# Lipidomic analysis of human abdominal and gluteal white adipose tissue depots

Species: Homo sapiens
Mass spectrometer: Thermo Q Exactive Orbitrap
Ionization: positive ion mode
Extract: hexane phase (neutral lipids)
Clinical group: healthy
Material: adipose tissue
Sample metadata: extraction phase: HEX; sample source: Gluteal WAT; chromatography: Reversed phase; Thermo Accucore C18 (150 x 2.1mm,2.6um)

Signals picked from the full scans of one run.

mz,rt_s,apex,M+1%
780.6704,987,3.1e5,56
811.7216,987,2.1e5,-
872.7719,987,1.8e5,-
782.6842,987,1.7e5,-
793.7067,987,1.3e5,-
269.2476,987,1.1e5,-
910.8052,990,3.6e5,-
483.4092,990,1.5e5,-
601.5209,990,1.4e5,-
256.9623,990,1.3e5,-
327.0084,992,7.5e5,-
956.7911,992,2.7e5,58
938.7819,992,2.2e5,-
857.7139,992,2.1e5,-
853.7667,992,1.6e5,-
796.7384,992,1.4e5,-
252.1890,992,1.1e5,-
843.6476,995,1.1e6,56
859.6210,995,3.0e5,-
843.7286,998,1.2e6,-
656.6317,998,5.4e5,-
832.7021,998,4.5e5,59
447.9046,998,3.7e5,-
283.2635,998,2.5e5,-
760.6462,998,1.9e5,-
837.6600,998,1.4e5,-
869.6630,1000,1.2e6,65
540.4695,1000,4.8e5,39
881.7192,1000,4.6e5,-
885.6374,1000,3.5e5,59
855.7035,1000,2.7e5,-
931.8173,1000,2.0e5,-
624.8482,1000,1.8e5,-
328.0817,1000,1.7e5,-
422.8822,1000,1.6e5,-
890.7249,1003,1.0e6,58
895.6800,1003,4.9e5,72
369.1254,1003,4.9e5,-
902.7798,1003,4.8e5,57
833.6062,1003,3.7e5,59
907.7353,1003,3.1e5,-
311.9294,1003,1.8e5,-
739.6278,1003,1.1e5,-
312.2532,1003,1.1e5,-
420.8855,1006,4.9e5,-
745.5748,1006,3.8e5,43
877.7676,1006,3.7e5,-
268.2121,1006,1.3e5,-
351.0994,1006,1.3e5,-
420.3190,1006,1.1e5,-
277.2164,1006,1.1e5,-
362.9266,1008,7.6e5,-
352.8979,1008,3.7e5,-
565.6034,1008,2.4e5,-
439.3148,1008,1.2e5,-
600.5206,1008,1.1e5,-
536.4383,1011,1.3e6,46
430.9144,1011,8.5e5,-
313.1437,1011,8.4e5,-
703.5853,1011,8.0e5,52
797.6066,1011,3.7e5,61
566.8895,1011,3.2e5,-
650.6452,1014,1.0e6,44
327.0783,1014,8.7e5,-
732.6168,1014,6.9e5,-
672.6270,1014,5.9e5,-
737.5745,1014,4.5e5,-
771.5903,1014,4.3e5,44
856.7038,1014,2.8e5,-
840.7695,1014,2.6e5,-
831.6471,1014,1.7e5,-
571.4293,1014,1.6e5,-
861.6367,1017,1.4e6,59
1054.2972,1017,1.0e6,100
940.7961,1017,4.6e5,-
921.6951,1017,4.6e5,62
945.7511,1017,3.4e5,-
294.9392,1017,3.0e5,-
634.8770,1017,2.1e5,-
281.2478,1017,1.6e5,-
439.1509,1017,1.6e5,-
329.0054,1019,7.0e5,-
913.7220,1019,6.0e5,60
922.8315,1019,1.7e5,-
253.2164,1019,1.3e5,-
916.7402,1022,9.9e5,65
913.6670,1022,9.5e5,57
279.1594,1022,9.1e5,-
885.6933,1022,4.2e5,-
331.0024,1022,2.5e5,-
947.8441,1022,2.2e5,-
937.6677,1022,1.5e5,-
807.6478,1025,1.3e6,52
876.7645,1025,6.9e5,-
883.7762,1025,3.0e5,-
940.7427,1025,2.9e5,56
887.7082,1025,2.8e5,-
823.6235,1025,2.3e5,-
887.6525,1027,9.5e5,66
833.6634,1027,6.5e5,58
